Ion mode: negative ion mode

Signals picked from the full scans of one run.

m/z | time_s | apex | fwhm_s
758.250 | 337 | 1.0e1 | 4
102.952 | 338 | 2.3e1 | 5
162.989 | 338 | 1.2e1 | 6
600.112 | 338 | 5.1e0 | 4
172.869 | 339 | 7.9e0 | 4
649.267 | 339 | 5.1e0 | 4
482.190 | 339 | 4.1e0 | 3
181.126 | 340 | 2.6e1 | 5
115.924 | 340 | 1.4e1 | 7
588.048 | 340 | 4.1e0 | 3
207.106 | 340 | 1.2e1 | 4
419.136 | 340 | 5.1e0 | 4
678.139 | 341 | 1.3e1 | 6
127.870 | 341 | 6.1e0 | 4
749.298 | 341 | 4.1e0 | 6
745.269 | 342 | 1.7e1 | 9
482.091 | 342 | 3.0e0 | 4
174.871 | 342 | 7.9e0 | 5
112.984 | 343 | 2.3e1 | 5
134.990 | 343 | 1.0e1 | 4
537.293 | 343 | 4.1e0 | 4
103.919 | 343 | 9.7e0 | 5
664.277 | 344 | 2.2e1 | 5
694.126 | 344 | 6.1e0 | 6
707.155 | 345 | 1.5e1 | 2
693.106 | 345 | 2.8e1 | 7
675.183 | 345 | 9.6e0 | 4
601.270 | 346 | 2.6e1 | 6
522.326 | 346 | 8.1e0 | 3
115.918 | 347 | 1.3e1 | 7
699.087 | 347 | 9.1e0 | 6
133.013 | 347 | 8.1e0 | 12
778.308 | 347 | 8.1e0 | 4
162.985 | 347 | 1.1e1 | 4
112.987 | 347 | 1.1e1 | 4
808.321 | 348 | 3.8e1 | 5
789.288 | 348 | 1.0e1 | 7
682.074 | 348 | 3.0e0 | 5
587.173 | 348 | 6.1e0 | 4
160.893 | 349 | 5.1e0 | 8
